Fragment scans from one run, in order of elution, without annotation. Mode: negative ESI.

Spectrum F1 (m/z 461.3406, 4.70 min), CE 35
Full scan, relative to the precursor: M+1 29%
| m/z | rel. int. |
|---|---|
| 461.3408 | 100 |
| 151.1386 | 7 |
| 181.2265 | 7 |
| 94.9419 | 6 |
| 390.2405 | 6 |
| 325.7926 | 6 |
| 74.8983 | 5 |

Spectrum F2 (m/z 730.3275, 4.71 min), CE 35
| m/z | rel. int. |
|---|---|
| 552.3381 | 100 |
| 684.4360 | 99 |
| 100.9337 | 95 |
| 462.2885 | 93 |
| 158.9752 | 62 |
| 594.3847 | 62 |
| 115.9204 | 31 |
| 243.2502 | 30 |
| 511.9699 | 30 |
| 292.2221 | 28 |

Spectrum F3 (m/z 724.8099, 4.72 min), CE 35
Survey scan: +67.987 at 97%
| m/z | rel. int. |
|---|---|
| 248.8996 | 100 |
| 316.8849 | 60 |
| 112.9854 | 59 |
| 559.5226 | 52 |
| 125.0240 | 46 |
| 679.3653 | 43 |
| 103.8492 | 42 |

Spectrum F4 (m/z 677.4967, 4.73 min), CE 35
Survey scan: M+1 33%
| m/z | rel. int. |
|---|---|
| 267.8022 | 100 |
| 476.5571 | 93 |
| 471.9307 | 90 |
| 97.9544 | 90 |
| 217.0107 | 83 |
| 174.1056 | 81 |
| 266.8007 | 79 |
| 174.9002 | 77 |
| 190.8667 | 76 |
| 195.0128 | 73 |

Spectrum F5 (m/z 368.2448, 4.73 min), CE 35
| m/z | rel. int. |
|---|---|
| 324.0916 | 100 |
| 224.0758 | 83 |
| 296.0964 | 62 |
| 199.0439 | 39 |
| 211.0538 | 18 |
| 270.8443 | 17 |
| 72.0182 | 16 |
| 283.7146 | 15 |
| 294.7183 | 15 |
| 120.1483 | 13 |

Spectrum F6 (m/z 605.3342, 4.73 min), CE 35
| m/z | rel. int. |
|---|---|
| 158.9745 | 100 |
| 100.9330 | 90 |
| 115.9201 | 60 |
| 112.9850 | 17 |
| 590.3776 | 16 |
| 264.8053 | 14 |
| 225.1997 | 14 |
| 387.6758 | 14 |
| 462.2500 | 13 |

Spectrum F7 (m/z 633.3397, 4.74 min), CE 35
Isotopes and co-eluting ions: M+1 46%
| m/z | rel. int. |
|---|---|
| 352.3506 | 100 |
| 588.6877 | 89 |
| 626.2203 | 88 |
| 335.8866 | 81 |
| 365.2997 | 79 |

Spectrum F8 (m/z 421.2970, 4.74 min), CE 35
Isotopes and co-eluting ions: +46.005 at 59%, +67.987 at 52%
| m/z | rel. int. |
|---|---|
| 89.0238 | 100 |
| 148.9560 | 48 |
| 357.2813 | 44 |
| 344.2700 | 28 |
| 284.9300 | 27 |
| 347.9781 | 27 |
| 186.8203 | 25 |

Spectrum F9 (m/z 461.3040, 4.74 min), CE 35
| m/z | rel. int. |
|---|---|
| 461.3038 | 100 |
| 358.8631 | 5 |
| 188.7716 | 5 |
| 77.0328 | 4 |
| 229.0905 | 4 |
| 96.9899 | 4 |
| 142.8117 | 4 |
| 130.1511 | 4 |
| 239.1787 | 4 |

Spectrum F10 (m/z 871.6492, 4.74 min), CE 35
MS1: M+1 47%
| m/z | rel. int. |
|---|---|
| 811.6304 | 100 |
| 796.1547 | 19 |
| 231.0329 | 18 |
| 556.0995 | 18 |
| 698.5056 | 17 |
| 466.0880 | 17 |
| 489.6711 | 15 |
| 213.7722 | 14 |
| 172.1970 | 13 |
| 133.9553 | 12 |

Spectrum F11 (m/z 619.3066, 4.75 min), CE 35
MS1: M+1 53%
| m/z | rel. int. |
|---|---|
| 100.9331 | 100 |
| 158.9743 | 95 |
| 106.1333 | 75 |
| 515.2722 | 66 |
| 350.3381 | 63 |
| 76.9818 | 61 |
| 617.7346 | 59 |
| 233.1577 | 57 |
| 249.2648 | 53 |
| 120.0071 | 52 |

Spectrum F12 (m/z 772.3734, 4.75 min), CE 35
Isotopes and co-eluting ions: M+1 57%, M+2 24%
| m/z | rel. int. |
|---|---|
| 158.9745 | 100 |
| 594.3830 | 86 |
| 726.4771 | 81 |
| 100.9329 | 68 |
| 462.2840 | 62 |
| 115.9200 | 57 |
| 401.8229 | 31 |
| 617.8735 | 31 |
| 276.8723 | 26 |
| 317.9792 | 26 |

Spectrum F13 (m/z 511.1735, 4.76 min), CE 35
| m/z | rel. int. |
|---|---|
| 333.0717 | 100 |
| 465.1689 | 69 |
| 102.9562 | 55 |
| 238.9309 | 38 |
| 260.8806 | 29 |
| 315.0623 | 27 |
| 412.8840 | 20 |
| 369.9005 | 19 |
| 462.2600 | 19 |
| 228.0134 | 19 |

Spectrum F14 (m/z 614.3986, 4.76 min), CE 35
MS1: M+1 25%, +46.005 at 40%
| m/z | rel. int. |
|---|---|
| 552.4080 | 100 |
| 106.0677 | 91 |
| 433.3968 | 89 |
| 583.4199 | 83 |
| 275.0045 | 79 |
| 234.8683 | 73 |
| 234.8535 | 72 |
| 222.8861 | 71 |
| 246.9872 | 70 |
| 186.9905 | 70 |

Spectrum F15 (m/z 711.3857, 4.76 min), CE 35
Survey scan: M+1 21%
| m/z | rel. int. |
|---|---|
| 158.9758 | 100 |
| 100.9336 | 97 |
| 115.9206 | 73 |
| 222.0651 | 39 |
| 284.1661 | 39 |
| 536.9721 | 38 |
| 348.0784 | 37 |
| 344.1783 | 35 |
| 437.4569 | 35 |

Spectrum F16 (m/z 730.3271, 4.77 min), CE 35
| m/z | rel. int. |
|---|---|
| 684.4368 | 100 |
| 462.2880 | 98 |
| 594.3851 | 54 |
| 552.3400 | 52 |
| 158.9757 | 52 |
| 100.9336 | 41 |
| 115.9208 | 37 |
| 544.0563 | 21 |
| 164.1407 | 19 |
| 639.0919 | 19 |

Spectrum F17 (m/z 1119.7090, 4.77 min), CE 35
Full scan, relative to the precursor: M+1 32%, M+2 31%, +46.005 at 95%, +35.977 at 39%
| m/z | rel. int. |
|---|---|
| 1119.7064 | 100 |
| 770.3864 | 40 |
| 294.2950 | 40 |
| 162.0276 | 30 |
| 137.1229 | 28 |

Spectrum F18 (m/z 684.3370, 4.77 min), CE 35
| m/z | rel. int. |
|---|---|
| 112.9849 | 100 |
| 506.3197 | 61 |
| 638.4153 | 59 |
| 523.1801 | 39 |
| 638.1292 | 38 |
| 300.7349 | 38 |
| 340.7021 | 37 |
| 111.9163 | 36 |
| 418.8310 | 36 |
| 146.9952 | 35 |

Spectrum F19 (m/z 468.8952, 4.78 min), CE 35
| m/z | rel. int. |
|---|---|
| 129.9750 | 100 |
| 143.1126 | 43 |
| 131.0817 | 37 |
| 455.8664 | 36 |
| 107.0328 | 36 |
| 67.9414 | 33 |
| 79.9083 | 33 |
| 96.9029 | 31 |
| 76.1112 | 31 |

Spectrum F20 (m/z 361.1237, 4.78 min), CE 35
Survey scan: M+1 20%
| m/z | rel. int. |
|---|---|
| 61.9878 | 100 |
| 322.2959 | 11 |
| 81.8996 | 9 |
| 73.0057 | 9 |
| 120.9608 | 9 |
| 62.0322 | 9 |

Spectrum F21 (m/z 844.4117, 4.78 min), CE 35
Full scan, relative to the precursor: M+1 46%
| m/z | rel. int. |
|---|---|
| 418.9359 | 100 |
| 247.7599 | 90 |
| 531.1066 | 89 |
| 181.0575 | 79 |
| 143.8329 | 75 |
| 137.8815 | 69 |
| 110.9561 | 53 |
| 93.9391 | 47 |
| 97.0660 | 45 |
| 91.8628 | 36 |

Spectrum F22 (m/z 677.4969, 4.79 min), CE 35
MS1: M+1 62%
| m/z | rel. int. |
|---|---|
| 173.4044 | 100 |
| 144.6098 | 12 |
| 162.2818 | 12 |
| 80.3767 | 12 |
| 113.6983 | 12 |
| 141.4081 | 12 |
| 172.2992 | 11 |
| 136.3266 | 11 |
| 82.6093 | 11 |
| 92.4891 | 11 |

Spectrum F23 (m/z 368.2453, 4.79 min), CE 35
| m/z | rel. int. |
|---|---|
| 324.0919 | 100 |
| 224.0759 | 56 |
| 296.0966 | 38 |
| 199.0448 | 31 |
| 268.0661 | 16 |
| 230.0519 | 15 |
| 207.7616 | 15 |
| 321.6940 | 14 |
| 357.4351 | 14 |
| 163.9043 | 14 |

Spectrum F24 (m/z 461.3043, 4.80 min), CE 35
| m/z | rel. int. |
|---|---|
| 461.3041 | 100 |
| 446.3382 | 10 |
| 178.0627 | 10 |
| 106.1209 | 8 |
| 240.8412 | 7 |
| 277.7586 | 7 |
| 448.0317 | 6 |
| 115.1220 | 6 |
| 315.2484 | 6 |
| 361.0192 | 6 |

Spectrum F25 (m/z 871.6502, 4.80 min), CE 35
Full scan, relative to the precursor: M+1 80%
| m/z | rel. int. |
|---|---|
| 811.6307 | 100 |
| 245.8995 | 13 |
| 513.2246 | 12 |
| 168.0420 | 12 |
| 432.8088 | 12 |
| 193.7796 | 11 |
| 244.8722 | 10 |
| 245.8013 | 9 |
| 252.9120 | 9 |

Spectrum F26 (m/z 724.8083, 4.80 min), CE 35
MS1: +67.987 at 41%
| m/z | rel. int. |
|---|---|
| 248.8993 | 100 |
| 316.8879 | 60 |
| 520.8452 | 58 |
| 612.3375 | 57 |
| 325.9863 | 50 |
| 413.5034 | 48 |
| 328.8154 | 47 |
| 113.9993 | 43 |

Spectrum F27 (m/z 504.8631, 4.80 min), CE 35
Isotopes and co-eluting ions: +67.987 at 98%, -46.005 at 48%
| m/z | rel. int. |
|---|---|
| 164.9261 | 100 |
| 174.9554 | 91 |
| 372.4173 | 53 |
| 231.8551 | 50 |
| 454.3329 | 46 |
| 409.8527 | 46 |
| 312.7894 | 45 |
| 143.1403 | 44 |
| 466.4469 | 44 |
| 214.2718 | 43 |

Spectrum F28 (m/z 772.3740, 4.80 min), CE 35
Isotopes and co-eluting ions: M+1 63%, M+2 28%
| m/z | rel. int. |
|---|---|
| 158.9745 | 100 |
| 462.2840 | 94 |
| 594.3804 | 91 |
| 115.9199 | 86 |
| 100.9329 | 66 |
| 375.3684 | 34 |
| 282.8700 | 33 |
| 242.0392 | 31 |
| 737.4651 | 31 |
| 247.0186 | 31 |

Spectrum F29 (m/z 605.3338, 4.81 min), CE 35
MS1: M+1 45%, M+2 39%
| m/z | rel. int. |
|---|---|
| 158.9745 | 100 |
| 100.9330 | 80 |
| 115.9201 | 58 |
| 159.1521 | 18 |
| 427.6767 | 18 |
| 145.1079 | 17 |
| 238.1704 | 16 |
| 488.6565 | 16 |
| 134.9923 | 14 |
| 222.0757 | 14 |

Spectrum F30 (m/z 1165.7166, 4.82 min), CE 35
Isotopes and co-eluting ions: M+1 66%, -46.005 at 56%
| m/z | rel. int. |
|---|---|
| 1165.7097 | 100 |
| 542.5744 | 43 |
| 954.7455 | 42 |
| 283.0685 | 33 |
| 208.1757 | 31 |
| 213.0227 | 30 |
| 160.0679 | 27 |

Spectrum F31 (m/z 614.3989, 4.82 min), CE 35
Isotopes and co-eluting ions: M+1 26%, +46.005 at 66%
| m/z | rel. int. |
|---|---|
| 460.4649 | 100 |
| 299.9075 | 75 |
| 578.8854 | 71 |
| 265.9834 | 67 |

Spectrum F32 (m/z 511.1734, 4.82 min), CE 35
| m/z | rel. int. |
|---|---|
| 465.1691 | 100 |
| 333.0721 | 95 |
| 102.9564 | 64 |
| 238.9308 | 45 |
| 306.9182 | 31 |
| 225.9986 | 29 |
| 331.2873 | 28 |
| 248.1329 | 27 |
| 289.8548 | 24 |

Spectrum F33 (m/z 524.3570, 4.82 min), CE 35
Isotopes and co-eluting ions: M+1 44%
| m/z | rel. int. |
|---|---|
| 106.0708 | 100 |
| 522.6913 | 75 |
| 381.8513 | 69 |
| 408.6540 | 67 |
| 224.1200 | 63 |
| 78.0887 | 61 |
| 105.0490 | 59 |
| 110.8479 | 59 |

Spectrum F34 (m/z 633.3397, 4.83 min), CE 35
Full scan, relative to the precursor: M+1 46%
| m/z | rel. int. |
|---|---|
| 100.9331 | 100 |
| 523.1304 | 88 |
| 262.1300 | 79 |
| 361.7941 | 79 |

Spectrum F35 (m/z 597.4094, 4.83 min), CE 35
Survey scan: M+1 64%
| m/z | rel. int. |
|---|---|
| 391.7009 | 100 |
| 574.3364 | 99 |
| 159.1544 | 98 |
| 196.0762 | 93 |
| 78.0002 | 86 |

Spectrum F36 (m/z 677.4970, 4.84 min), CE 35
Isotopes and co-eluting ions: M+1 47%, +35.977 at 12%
| m/z | rel. int. |
|---|---|
| 364.0595 | 100 |
| 569.1477 | 96 |
| 497.5390 | 92 |
| 221.2238 | 81 |
| 85.1218 | 80 |

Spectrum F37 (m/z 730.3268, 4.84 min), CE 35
| m/z | rel. int. |
|---|---|
| 684.4363 | 100 |
| 462.2886 | 91 |
| 100.9337 | 79 |
| 594.3856 | 71 |
| 552.3379 | 66 |
| 158.9751 | 46 |
| 115.9204 | 27 |
| 118.8748 | 26 |
| 275.9397 | 25 |
| 573.9212 | 24 |

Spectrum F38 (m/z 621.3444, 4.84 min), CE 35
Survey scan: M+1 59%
| m/z | rel. int. |
|---|---|
| 158.9748 | 100 |
| 100.9330 | 90 |
| 115.9200 | 46 |
| 106.1089 | 30 |
| 112.0507 | 25 |
| 106.1133 | 23 |
| 174.1066 | 22 |
| 100.0117 | 20 |
| 121.8325 | 20 |

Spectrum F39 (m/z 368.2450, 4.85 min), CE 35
| m/z | rel. int. |
|---|---|
| 324.0916 | 100 |
| 224.0762 | 77 |
| 296.0968 | 68 |
| 183.0501 | 31 |
| 234.2728 | 25 |
| 173.8271 | 24 |
| 236.1473 | 23 |
| 73.1046 | 22 |
| 89.0813 | 22 |
| 258.1937 | 22 |

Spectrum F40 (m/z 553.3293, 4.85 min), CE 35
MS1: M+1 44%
| m/z | rel. int. |
|---|---|
| 100.9330 | 100 |
| 158.9748 | 93 |
| 266.8012 | 67 |
| 488.0502 | 66 |
| 505.0108 | 63 |
| 220.1827 | 62 |
| 411.8611 | 58 |
| 96.0929 | 58 |
| 547.5955 | 56 |
| 211.8496 | 55 |

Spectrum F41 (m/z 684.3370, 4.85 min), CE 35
| m/z | rel. int. |
|---|---|
| 112.9848 | 100 |
| 506.3203 | 46 |
| 232.0330 | 34 |
| 366.6581 | 29 |
| 246.8000 | 27 |
| 359.3767 | 27 |
| 428.0481 | 27 |
| 579.9360 | 26 |
| 444.2811 | 25 |
| 513.7176 | 25 |

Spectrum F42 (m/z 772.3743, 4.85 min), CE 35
| m/z | rel. int. |
|---|---|
| 158.9746 | 100 |
| 594.3819 | 70 |
| 100.9329 | 59 |
| 115.9199 | 59 |
| 281.2126 | 23 |
| 242.2386 | 21 |
| 166.1429 | 20 |
| 137.8300 | 17 |
| 133.8747 | 13 |
| 99.1052 | 12 |

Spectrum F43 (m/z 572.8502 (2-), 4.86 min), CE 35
| m/z | rel. int. |
|---|---|
| 173.4035 | 100 |
| 147.3141 | 49 |
| 147.3048 | 29 |
| 526.3365 | 26 |
| 147.3239 | 21 |
| 970.6706 | 21 |
| 147.3333 | 20 |
| 480.2959 | 19 |
| 147.2950 | 19 |
| 551.3584 | 17 |

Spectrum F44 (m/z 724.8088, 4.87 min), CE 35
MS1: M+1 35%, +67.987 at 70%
| m/z | rel. int. |
|---|---|
| 316.8865 | 100 |
| 106.1128 | 85 |
| 384.8735 | 80 |
| 112.9854 | 72 |
| 532.9467 | 59 |
| 463.6550 | 58 |
| 144.1068 | 57 |
| 93.9709 | 54 |
| 262.0292 | 52 |

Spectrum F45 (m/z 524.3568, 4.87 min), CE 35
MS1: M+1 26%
| m/z | rel. int. |
|---|---|
| 239.9892 | 100 |
| 275.9190 | 91 |
| 195.8826 | 87 |
| 131.8245 | 85 |

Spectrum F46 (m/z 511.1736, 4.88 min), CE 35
| m/z | rel. int. |
|---|---|
| 333.0718 | 100 |
| 465.1685 | 73 |
| 102.9562 | 70 |
| 112.9850 | 40 |
| 260.8822 | 32 |
| 315.0612 | 29 |
| 306.9173 | 26 |
| 497.2394 | 24 |
| 135.0256 | 23 |
| 212.8997 | 22 |

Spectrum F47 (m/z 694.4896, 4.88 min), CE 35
| m/z | rel. int. |
|---|---|
| 134.9247 | 100 |
| 343.7013 | 96 |
| 175.0993 | 89 |
| 362.9743 | 89 |

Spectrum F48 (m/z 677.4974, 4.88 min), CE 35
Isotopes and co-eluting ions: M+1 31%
| m/z | rel. int. |
|---|---|
| 669.4617 | 100 |
| 417.4304 | 88 |
| 145.0739 | 81 |
| 151.0834 | 75 |
| 143.0300 | 71 |

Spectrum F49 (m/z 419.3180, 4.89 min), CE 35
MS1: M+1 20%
| m/z | rel. int. |
|---|---|
| 89.0239 | 100 |
| 357.2810 | 49 |
| 375.2722 | 41 |
| 148.9563 | 38 |
| 197.8326 | 30 |
| 269.8813 | 28 |
| 174.0787 | 26 |

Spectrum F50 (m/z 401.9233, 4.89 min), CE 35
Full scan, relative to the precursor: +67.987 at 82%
| m/z | rel. int. |
|---|---|
| 129.9752 | 100 |
| 371.8155 | 45 |
| 106.0608 | 44 |
| 196.0123 | 42 |
| 258.8675 | 40 |
| 203.1803 | 40 |
| 175.9835 | 38 |
| 106.1378 | 38 |

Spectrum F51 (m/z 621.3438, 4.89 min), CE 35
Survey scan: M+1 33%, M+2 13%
| m/z | rel. int. |
|---|---|
| 100.9330 | 100 |
| 158.9745 | 88 |
| 115.9201 | 58 |
| 106.1195 | 18 |
| 453.1613 | 18 |
| 278.8241 | 14 |
| 196.7987 | 12 |

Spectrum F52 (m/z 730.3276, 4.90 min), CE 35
| m/z | rel. int. |
|---|---|
| 684.4348 | 100 |
| 462.2875 | 98 |
| 594.3871 | 73 |
| 158.9753 | 55 |
| 552.3397 | 50 |
| 100.9333 | 45 |
| 106.0736 | 34 |
| 115.9207 | 33 |
| 663.9708 | 29 |
| 431.2503 | 28 |

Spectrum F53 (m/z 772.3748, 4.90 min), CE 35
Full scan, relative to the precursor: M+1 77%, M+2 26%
| m/z | rel. int. |
|---|---|
| 158.9746 | 100 |
| 594.3802 | 68 |
| 100.9330 | 60 |
| 115.9200 | 56 |
| 726.4789 | 53 |
| 462.2855 | 37 |
| 728.2260 | 33 |
| 426.9070 | 29 |
| 498.1999 | 28 |
| 346.1572 | 27 |

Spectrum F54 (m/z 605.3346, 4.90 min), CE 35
| m/z | rel. int. |
|---|---|
| 100.9330 | 100 |
| 158.9745 | 86 |
| 115.9199 | 42 |
| 535.6103 | 15 |
| 424.3904 | 15 |
| 576.1824 | 15 |

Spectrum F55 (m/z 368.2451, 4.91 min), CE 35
| m/z | rel. int. |
|---|---|
| 324.0919 | 100 |
| 224.0759 | 67 |
| 296.0969 | 52 |
| 199.0440 | 21 |
| 183.0500 | 19 |
| 328.6593 | 15 |
| 297.2278 | 14 |
| 274.1960 | 14 |
| 144.1760 | 14 |
| 268.2182 | 13 |

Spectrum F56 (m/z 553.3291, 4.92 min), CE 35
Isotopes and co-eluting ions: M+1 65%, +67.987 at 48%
| m/z | rel. int. |
|---|---|
| 100.9330 | 100 |
| 158.9746 | 93 |
| 155.9688 | 50 |
| 115.9200 | 49 |
| 383.9445 | 47 |
| 132.8214 | 46 |
| 411.9320 | 44 |
| 513.6732 | 44 |
| 403.2639 | 44 |
| 101.9734 | 42 |

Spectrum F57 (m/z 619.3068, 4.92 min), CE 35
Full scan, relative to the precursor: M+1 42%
| m/z | rel. int. |
|---|---|
| 100.9333 | 100 |
| 158.9747 | 76 |
| 115.9201 | 67 |
| 270.9460 | 44 |
| 576.1679 | 43 |
| 307.0913 | 38 |
| 190.9488 | 37 |
| 92.9039 | 37 |

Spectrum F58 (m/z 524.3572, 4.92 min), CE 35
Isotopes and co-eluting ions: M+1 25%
| m/z | rel. int. |
|---|---|
| 234.9745 | 100 |
| 301.8705 | 95 |
| 184.0991 | 92 |
| 133.8642 | 85 |
| 214.1372 | 83 |

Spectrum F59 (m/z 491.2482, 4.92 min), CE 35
| m/z | rel. int. |
|---|---|
| 100.9330 | 100 |
| 158.9746 | 81 |
| 115.9201 | 54 |
| 445.3516 | 21 |
| 331.2658 | 14 |
| 294.3472 | 8 |
| 489.0155 | 8 |
| 321.8135 | 8 |

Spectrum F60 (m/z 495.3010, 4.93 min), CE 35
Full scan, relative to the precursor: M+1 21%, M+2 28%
| m/z | rel. int. |
|---|---|
| 212.8274 | 100 |
| 82.9160 | 100 |
| 363.9187 | 100 |
| 334.7207 | 96 |
| 486.3132 | 95 |
| 108.0042 | 94 |
| 83.1008 | 91 |
| 103.9388 | 83 |
| 129.0714 | 82 |

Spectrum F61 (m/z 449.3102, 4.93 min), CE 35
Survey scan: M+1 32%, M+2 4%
| m/z | rel. int. |
|---|---|
| 222.1677 | 100 |
| 353.0008 | 91 |
| 187.1535 | 89 |
| 325.6672 | 87 |
| 336.7783 | 87 |
| 89.8804 | 80 |
| 287.9542 | 76 |

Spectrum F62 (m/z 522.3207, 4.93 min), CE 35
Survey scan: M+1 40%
| m/z | rel. int. |
|---|---|
| 133.9334 | 100 |
| 325.6860 | 92 |
| 84.0511 | 86 |
| 488.4745 | 85 |
| 199.7623 | 81 |
| 289.1408 | 77 |
| 183.9769 | 73 |
| 84.9303 | 72 |

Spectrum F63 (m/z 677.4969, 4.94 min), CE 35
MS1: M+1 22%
| m/z | rel. int. |
|---|---|
| 402.6569 | 100 |
| 475.8179 | 96 |
| 469.8852 | 92 |
| 591.9891 | 88 |
| 463.5549 | 88 |
| 391.3026 | 85 |
| 234.1451 | 81 |
| 181.1140 | 78 |

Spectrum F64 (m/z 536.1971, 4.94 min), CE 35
| m/z | rel. int. |
|---|---|
| 358.0948 | 100 |
| 490.1923 | 72 |
| 235.0799 | 48 |
| 449.8421 | 47 |
| 248.2232 | 45 |
| 135.9459 | 45 |
| 165.8294 | 42 |
| 482.9067 | 40 |
| 118.0791 | 40 |

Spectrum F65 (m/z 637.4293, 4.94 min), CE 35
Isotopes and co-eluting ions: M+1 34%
| m/z | rel. int. |
|---|---|
| 397.7043 | 100 |
| 478.5333 | 98 |
| 397.7950 | 97 |
| 291.9164 | 96 |
| 348.9414 | 93 |
| 368.6578 | 84 |
| 203.9421 | 82 |

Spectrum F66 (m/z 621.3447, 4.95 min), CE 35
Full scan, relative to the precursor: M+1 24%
| m/z | rel. int. |
|---|---|
| 100.9329 | 100 |
| 158.9746 | 91 |
| 115.9202 | 57 |
| 260.8699 | 48 |
| 299.0881 | 46 |
| 511.5913 | 45 |
| 414.7258 | 45 |
| 92.0439 | 45 |
| 175.8932 | 44 |
| 260.1201 | 44 |

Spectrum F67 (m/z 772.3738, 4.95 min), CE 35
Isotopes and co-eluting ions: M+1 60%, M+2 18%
| m/z | rel. int. |
|---|---|
| 594.3811 | 100 |
| 158.9745 | 87 |
| 100.9329 | 78 |
| 462.2842 | 76 |
| 726.4763 | 58 |
| 630.8895 | 40 |
| 115.9201 | 40 |
| 657.7510 | 40 |
| 551.6794 | 39 |
| 456.0259 | 37 |

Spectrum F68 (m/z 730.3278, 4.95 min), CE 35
| m/z | rel. int. |
|---|---|
| 684.4363 | 100 |
| 552.3392 | 74 |
| 594.3862 | 64 |
| 158.9757 | 51 |
| 462.2867 | 38 |
| 100.9335 | 33 |
| 672.8335 | 21 |
| 115.9204 | 18 |
| 392.8232 | 16 |
| 105.9683 | 15 |

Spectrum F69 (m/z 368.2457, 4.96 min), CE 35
| m/z | rel. int. |
|---|---|
| 324.0915 | 100 |
| 224.0757 | 61 |
| 296.0967 | 59 |
| 251.9979 | 21 |
| 268.0648 | 18 |
| 271.2526 | 16 |
| 68.9181 | 15 |
| 71.8971 | 14 |

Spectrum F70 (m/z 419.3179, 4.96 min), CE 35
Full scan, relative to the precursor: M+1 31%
| m/z | rel. int. |
|---|---|
| 89.0239 | 100 |
| 357.2808 | 66 |
| 148.9559 | 51 |
| 235.2069 | 43 |
| 116.8432 | 43 |
| 198.1843 | 39 |
| 142.0244 | 38 |
| 101.8531 | 37 |
| 308.1744 | 36 |

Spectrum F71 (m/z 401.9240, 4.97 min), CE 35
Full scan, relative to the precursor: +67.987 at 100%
| m/z | rel. int. |
|---|---|
| 173.4093 | 100 |
| 129.9749 | 41 |
| 173.4001 | 34 |
| 183.0459 | 16 |
| 139.2334 | 14 |
| 99.7139 | 13 |
| 63.6505 | 13 |
| 140.9436 | 13 |
| 93.8321 | 12 |

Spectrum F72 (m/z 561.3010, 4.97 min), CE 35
| m/z | rel. int. |
|---|---|
| 112.9850 | 100 |
| 499.4845 | 95 |
| 461.8208 | 91 |
| 515.2161 | 91 |
| 383.1186 | 86 |
| 189.8951 | 80 |
| 273.3142 | 78 |
| 220.0469 | 69 |
| 430.7413 | 69 |
| 407.1661 | 68 |

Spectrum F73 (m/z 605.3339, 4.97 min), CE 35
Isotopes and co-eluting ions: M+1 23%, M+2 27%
| m/z | rel. int. |
|---|---|
| 158.9747 | 100 |
| 100.9330 | 58 |
| 115.9201 | 32 |
| 112.9851 | 16 |
| 104.0488 | 14 |
| 81.8680 | 13 |
| 135.0187 | 12 |
| 374.4261 | 12 |
| 359.2537 | 12 |
| 106.9762 | 12 |

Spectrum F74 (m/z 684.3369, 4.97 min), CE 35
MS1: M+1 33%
| m/z | rel. int. |
|---|---|
| 112.9849 | 100 |
| 506.3209 | 90 |
| 198.1134 | 50 |
| 311.3259 | 44 |
| 171.1696 | 43 |
| 275.9585 | 43 |
| 165.0611 | 41 |

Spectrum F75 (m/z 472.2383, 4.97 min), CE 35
| m/z | rel. int. |
|---|---|
| 106.0838 | 100 |
| 274.8583 | 81 |
| 284.7039 | 77 |
| 114.9629 | 62 |
| 82.9940 | 54 |

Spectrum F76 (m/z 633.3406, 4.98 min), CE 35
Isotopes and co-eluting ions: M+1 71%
| m/z | rel. int. |
|---|---|
| 331.1031 | 100 |
| 418.1518 | 96 |
| 98.9478 | 96 |
| 107.8575 | 94 |
| 284.9473 | 87 |

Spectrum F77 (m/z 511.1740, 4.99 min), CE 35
| m/z | rel. int. |
|---|---|
| 333.0721 | 100 |
| 102.9562 | 88 |
| 465.1687 | 80 |
| 238.9309 | 50 |
| 112.9851 | 46 |
| 306.9165 | 36 |
| 448.1390 | 28 |
| 132.1048 | 28 |
| 396.6859 | 27 |
| 429.9933 | 26 |

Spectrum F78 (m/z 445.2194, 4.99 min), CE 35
| m/z | rel. int. |
|---|---|
| 112.9849 | 100 |
| 68.9952 | 37 |
| 240.9275 | 6 |
| 106.1278 | 5 |

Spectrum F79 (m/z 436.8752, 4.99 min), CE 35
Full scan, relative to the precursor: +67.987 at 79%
| m/z | rel. int. |
|---|---|
| 164.9262 | 100 |
| 232.9125 | 58 |
| 166.1099 | 52 |
| 124.0841 | 48 |
| 278.1477 | 47 |
| 306.7970 | 46 |
| 168.2029 | 45 |
| 92.0055 | 44 |
| 176.9792 | 44 |
| 195.8567 | 43 |

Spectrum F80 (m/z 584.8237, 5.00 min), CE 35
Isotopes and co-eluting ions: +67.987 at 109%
| m/z | rel. int. |
|---|---|
| 489.7081 | 100 |
| 345.3459 | 92 |
| 429.4205 | 91 |
| 491.4924 | 90 |
| 580.4388 | 90 |
| 365.7379 | 89 |
| 115.0860 | 79 |
| 469.8499 | 77 |
| 98.1304 | 74 |

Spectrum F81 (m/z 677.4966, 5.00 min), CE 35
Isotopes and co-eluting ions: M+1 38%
| m/z | rel. int. |
|---|---|
| 216.8147 | 100 |
| 502.7135 | 97 |
| 387.4413 | 95 |
| 105.9986 | 93 |
| 294.3470 | 89 |
| 531.4338 | 89 |
| 272.8450 | 87 |
| 101.1148 | 84 |
| 428.9287 | 81 |
| 85.0647 | 76 |

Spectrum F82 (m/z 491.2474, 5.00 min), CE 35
| m/z | rel. int. |
|---|---|
| 100.9330 | 100 |
| 158.9746 | 91 |
| 115.9200 | 56 |
| 445.3521 | 21 |
| 331.2659 | 16 |
| 262.9959 | 10 |
| 95.0450 | 9 |

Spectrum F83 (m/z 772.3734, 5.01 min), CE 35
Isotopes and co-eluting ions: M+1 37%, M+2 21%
| m/z | rel. int. |
|---|---|
| 594.3809 | 100 |
| 158.9746 | 95 |
| 100.9330 | 95 |
| 115.9200 | 78 |
| 462.2841 | 55 |
| 501.2282 | 34 |
| 564.2564 | 32 |
| 143.9778 | 26 |
| 122.8327 | 22 |
| 112.9580 | 21 |

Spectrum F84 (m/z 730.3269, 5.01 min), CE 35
| m/z | rel. int. |
|---|---|
| 684.4372 | 100 |
| 552.3382 | 77 |
| 462.2880 | 75 |
| 594.3860 | 63 |
| 100.9337 | 56 |
| 158.9756 | 49 |
| 115.9207 | 25 |
| 396.9149 | 19 |
| 325.7516 | 18 |
| 297.9863 | 17 |

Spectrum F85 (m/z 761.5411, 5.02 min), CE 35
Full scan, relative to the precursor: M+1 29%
| m/z | rel. int. |
|---|---|
| 701.5206 | 100 |
| 168.0422 | 18 |
| 606.8737 | 7 |
| 183.8068 | 7 |
| 498.9352 | 7 |
| 634.8472 | 7 |
| 244.2302 | 6 |
| 141.8444 | 6 |
| 221.8783 | 6 |
| 201.9368 | 6 |

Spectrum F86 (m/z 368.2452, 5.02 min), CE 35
| m/z | rel. int. |
|---|---|
| 324.0914 | 100 |
| 296.0969 | 54 |
| 224.0755 | 51 |
| 268.0659 | 30 |
| 199.0440 | 28 |
| 179.8123 | 18 |
| 91.9302 | 17 |
| 366.6519 | 17 |
| 123.9766 | 15 |
| 82.9063 | 14 |

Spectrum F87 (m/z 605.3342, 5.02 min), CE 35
| m/z | rel. int. |
|---|---|
| 158.9746 | 100 |
| 100.9330 | 93 |
| 115.9200 | 77 |
| 112.9847 | 24 |
| 238.8490 | 21 |
| 116.9629 | 21 |
| 216.9752 | 20 |
| 402.6612 | 20 |
| 239.7516 | 19 |
| 514.2999 | 19 |

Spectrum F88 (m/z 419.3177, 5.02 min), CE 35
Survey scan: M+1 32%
| m/z | rel. int. |
|---|---|
| 89.0238 | 100 |
| 357.2823 | 61 |
| 148.9562 | 50 |
| 344.7185 | 43 |
| 387.0820 | 37 |
| 171.0731 | 35 |
| 70.0708 | 35 |
| 78.0654 | 32 |

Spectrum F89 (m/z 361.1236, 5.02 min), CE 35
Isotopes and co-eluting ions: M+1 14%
| m/z | rel. int. |
|---|---|
| 61.9878 | 100 |
| 132.0038 | 8 |
| 98.9258 | 8 |
| 121.8645 | 8 |
| 146.1146 | 8 |

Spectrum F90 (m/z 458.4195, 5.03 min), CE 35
| m/z | rel. int. |
|---|---|
| 100.9330 | 100 |
| 158.9746 | 95 |
| 115.9201 | 57 |
| 254.9160 | 42 |
| 186.9288 | 30 |
| 165.9876 | 24 |

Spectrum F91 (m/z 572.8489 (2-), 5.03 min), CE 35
| m/z | rel. int. |
|---|---|
| 173.4088 | 100 |
| 173.3996 | 22 |
| 898.7873 | 16 |
| 1087.9741 | 16 |
| 807.6506 | 15 |
| 531.4794 | 15 |
| 434.7083 | 14 |
| 168.7843 | 14 |
| 898.2128 | 14 |
| 954.6064 | 13 |

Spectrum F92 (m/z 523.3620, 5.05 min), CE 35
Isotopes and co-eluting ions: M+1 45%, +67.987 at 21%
| m/z | rel. int. |
|---|---|
| 469.2122 | 100 |
| 435.1367 | 78 |
| 261.9102 | 67 |
| 495.9792 | 63 |
| 303.1448 | 62 |
| 106.1362 | 60 |
| 122.0963 | 58 |
| 133.1223 | 57 |
| 193.9643 | 52 |
| 115.9140 | 51 |

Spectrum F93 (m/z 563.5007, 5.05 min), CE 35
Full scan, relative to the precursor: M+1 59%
| m/z | rel. int. |
|---|---|
| 563.5002 | 100 |
| 100.9330 | 34 |
| 115.9199 | 27 |
| 268.9920 | 23 |
| 406.0803 | 20 |
| 144.0605 | 18 |
| 196.8713 | 18 |
| 170.1297 | 18 |

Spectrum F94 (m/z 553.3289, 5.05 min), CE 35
| m/z | rel. int. |
|---|---|
| 100.9329 | 100 |
| 158.9748 | 90 |
| 221.8126 | 75 |
| 434.4461 | 72 |
| 93.0475 | 66 |

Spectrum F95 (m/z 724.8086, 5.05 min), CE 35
| m/z | rel. int. |
|---|---|
| 316.8880 | 100 |
| 112.9854 | 86 |
| 248.8999 | 83 |
| 452.8622 | 73 |
| 676.1798 | 54 |
| 165.2081 | 52 |
| 244.7205 | 52 |
| 598.6476 | 52 |
| 297.8813 | 50 |

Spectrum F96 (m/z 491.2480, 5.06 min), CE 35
| m/z | rel. int. |
|---|---|
| 100.9330 | 100 |
| 158.9746 | 98 |
| 115.9200 | 59 |
| 445.3531 | 30 |
| 331.2666 | 23 |
| 313.0502 | 11 |
| 156.8574 | 10 |
| 131.0776 | 10 |
| 141.0289 | 10 |
| 270.9748 | 10 |

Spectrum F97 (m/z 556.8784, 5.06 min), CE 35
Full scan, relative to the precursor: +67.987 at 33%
| m/z | rel. int. |
|---|---|
| 284.9303 | 100 |
| 256.2909 | 89 |
| 148.9560 | 78 |
| 535.3196 | 72 |
| 216.9438 | 70 |
| 299.0944 | 67 |

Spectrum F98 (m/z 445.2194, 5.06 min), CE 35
| m/z | rel. int. |
|---|---|
| 112.9849 | 100 |
| 68.9952 | 37 |
| 240.9276 | 9 |
| 104.9533 | 6 |
| 372.3340 | 5 |
| 143.1073 | 5 |

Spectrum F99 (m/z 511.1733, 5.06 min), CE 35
| m/z | rel. int. |
|---|---|
| 333.0716 | 100 |
| 465.1681 | 79 |
| 102.9562 | 70 |
| 238.9301 | 30 |
| 306.9162 | 29 |
| 201.8888 | 29 |
| 462.8003 | 23 |
| 105.9201 | 21 |
| 225.9993 | 20 |
| 259.8431 | 20 |

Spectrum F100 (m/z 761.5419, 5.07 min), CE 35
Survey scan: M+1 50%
| m/z | rel. int. |
|---|---|
| 701.5212 | 100 |
| 168.0420 | 18 |
| 404.7362 | 9 |
| 217.0099 | 7 |
| 306.7480 | 6 |
| 148.9241 | 5 |
| 120.1086 | 5 |
| 121.9410 | 5 |
| 109.9816 | 4 |
| 87.0070 | 4 |

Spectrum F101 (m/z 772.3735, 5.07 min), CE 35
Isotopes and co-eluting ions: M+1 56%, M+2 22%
| m/z | rel. int. |
|---|---|
| 158.9743 | 100 |
| 462.2857 | 73 |
| 100.9328 | 68 |
| 594.3792 | 48 |
| 115.9199 | 36 |
| 666.2852 | 30 |
| 254.2462 | 30 |
| 584.0682 | 30 |
| 458.2034 | 26 |
| 337.1657 | 24 |

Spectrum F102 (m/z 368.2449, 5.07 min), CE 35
| m/z | rel. int. |
|---|---|
| 324.0915 | 100 |
| 296.0972 | 69 |
| 224.0757 | 65 |
| 268.0656 | 35 |
| 199.0445 | 30 |
| 181.0341 | 24 |
| 105.9996 | 22 |
| 119.1106 | 18 |
| 183.0496 | 18 |
| 107.0544 | 17 |

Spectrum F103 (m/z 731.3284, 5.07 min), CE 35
| m/z | rel. int. |
|---|---|
| 685.4358 | 100 |
| 100.9338 | 82 |
| 463.2886 | 71 |
| 553.3398 | 70 |
| 254.9168 | 68 |
| 595.3879 | 39 |
| 694.3139 | 37 |
| 193.1894 | 33 |
| 204.7766 | 32 |
| 222.8235 | 32 |

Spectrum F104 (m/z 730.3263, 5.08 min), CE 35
| m/z | rel. int. |
|---|---|
| 684.4370 | 100 |
| 462.2880 | 82 |
| 552.3377 | 61 |
| 594.3836 | 47 |
| 158.9753 | 42 |
| 115.9208 | 26 |
| 319.3333 | 22 |
| 179.1485 | 21 |
| 377.9774 | 21 |
| 160.0275 | 20 |

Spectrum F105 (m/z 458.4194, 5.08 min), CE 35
| m/z | rel. int. |
|---|---|
| 100.9330 | 100 |
| 158.9746 | 88 |
| 115.9200 | 40 |
| 186.9284 | 34 |
| 105.9841 | 25 |
| 254.9143 | 24 |
| 335.3589 | 20 |
| 85.9140 | 20 |

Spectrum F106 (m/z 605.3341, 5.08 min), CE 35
| m/z | rel. int. |
|---|---|
| 158.9746 | 100 |
| 100.9329 | 87 |
| 115.9200 | 69 |
| 112.9852 | 24 |
| 570.0670 | 15 |
| 387.7603 | 15 |
| 100.8773 | 15 |
| 151.1704 | 14 |
| 110.1479 | 13 |
| 114.0746 | 12 |

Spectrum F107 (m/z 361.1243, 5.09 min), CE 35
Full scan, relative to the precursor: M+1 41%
| m/z | rel. int. |
|---|---|
| 61.9878 | 100 |
| 132.1587 | 9 |
| 134.9455 | 8 |
| 119.0725 | 7 |

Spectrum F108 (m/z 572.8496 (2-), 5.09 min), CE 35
| m/z | rel. int. |
|---|---|
| 173.4047 | 100 |
| 526.3335 | 13 |
| 480.2947 | 12 |
| 322.5885 | 10 |
| 296.8810 | 10 |
| 365.9062 | 10 |
| 520.0001 | 10 |
| 237.8217 | 10 |
| 460.2287 | 9 |
| 192.3011 | 9 |

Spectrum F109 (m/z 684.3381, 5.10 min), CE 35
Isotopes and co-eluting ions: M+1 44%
| m/z | rel. int. |
|---|---|
| 506.3207 | 100 |
| 112.9847 | 51 |
| 143.0090 | 33 |
| 671.3676 | 33 |
| 83.0135 | 30 |
| 632.9628 | 29 |
| 84.0475 | 28 |
| 122.9482 | 28 |
| 83.9461 | 28 |
| 165.1242 | 27 |

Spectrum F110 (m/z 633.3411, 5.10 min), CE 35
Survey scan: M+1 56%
| m/z | rel. int. |
|---|---|
| 539.4730 | 100 |
| 153.9729 | 93 |
| 592.7469 | 93 |
| 259.0925 | 84 |
| 110.1343 | 80 |
| 150.0929 | 79 |

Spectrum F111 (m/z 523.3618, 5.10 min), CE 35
| m/z | rel. int. |
|---|---|
| 173.4090 | 100 |
| 147.3136 | 69 |
| 147.3036 | 44 |
| 147.3237 | 37 |
| 173.3997 | 29 |
| 147.2954 | 26 |
| 112.9853 | 23 |
| 147.2856 | 23 |
| 147.3311 | 21 |
| 465.9552 | 20 |

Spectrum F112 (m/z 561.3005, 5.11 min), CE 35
| m/z | rel. int. |
|---|---|
| 112.9853 | 100 |
| 510.6099 | 53 |
| 477.8799 | 49 |
| 137.0983 | 46 |
| 84.0294 | 44 |
| 392.8987 | 40 |

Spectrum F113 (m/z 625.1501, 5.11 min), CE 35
| m/z | rel. int. |
|---|---|
| 315.0606 | 100 |
| 284.9305 | 66 |
| 100.9331 | 64 |
| 552.1520 | 60 |
| 118.1444 | 53 |
| 296.7798 | 53 |
| 136.0781 | 47 |

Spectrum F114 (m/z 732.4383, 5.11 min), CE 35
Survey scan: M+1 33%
| m/z | rel. int. |
|---|---|
| 686.4311 | 100 |
| 554.3336 | 97 |
| 412.2139 | 62 |
| 209.9692 | 51 |
| 190.0925 | 49 |
| 146.1449 | 45 |
| 159.8527 | 44 |
| 138.0685 | 39 |
| 93.8784 | 31 |
| 104.0313 | 30 |

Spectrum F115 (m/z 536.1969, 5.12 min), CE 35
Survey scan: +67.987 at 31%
| m/z | rel. int. |
|---|---|
| 358.0953 | 100 |
| 490.1922 | 58 |
| 225.9981 | 57 |
| 493.8741 | 46 |
| 89.0237 | 44 |
| 79.8965 | 42 |
| 164.1658 | 41 |
| 348.9310 | 41 |
| 261.2973 | 41 |
| 208.9705 | 40 |

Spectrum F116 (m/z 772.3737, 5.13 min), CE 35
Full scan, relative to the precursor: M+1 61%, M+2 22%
| m/z | rel. int. |
|---|---|
| 158.9744 | 100 |
| 594.3796 | 92 |
| 100.9329 | 66 |
| 726.4803 | 60 |
| 462.2848 | 50 |
| 115.9201 | 34 |
| 166.8589 | 24 |
| 186.0864 | 24 |
| 117.1498 | 20 |
| 92.0113 | 11 |

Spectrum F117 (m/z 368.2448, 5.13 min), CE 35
| m/z | rel. int. |
|---|---|
| 324.0914 | 100 |
| 224.0758 | 60 |
| 296.0970 | 56 |
| 199.0446 | 42 |
| 268.0646 | 31 |
| 260.9847 | 30 |
| 312.7902 | 20 |
| 139.9024 | 20 |
| 86.9673 | 18 |
| 86.0610 | 17 |

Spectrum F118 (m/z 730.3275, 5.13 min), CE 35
| m/z | rel. int. |
|---|---|
| 684.4365 | 100 |
| 462.2881 | 79 |
| 594.3851 | 66 |
| 158.9755 | 61 |
| 552.3392 | 61 |
| 100.9337 | 49 |
| 626.1806 | 21 |
| 461.9448 | 19 |
| 158.0536 | 19 |
| 440.4938 | 18 |

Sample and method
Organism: Homo sapiens
Instrument: Obitrap ID-X Tribrid
Decomposition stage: Fresh
Method: HILIC, negative ESI, metabolomics
Clinical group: deceased body donor
Time: 2-10 days (fresh, pre-placement)
Material: tibial bone
Project: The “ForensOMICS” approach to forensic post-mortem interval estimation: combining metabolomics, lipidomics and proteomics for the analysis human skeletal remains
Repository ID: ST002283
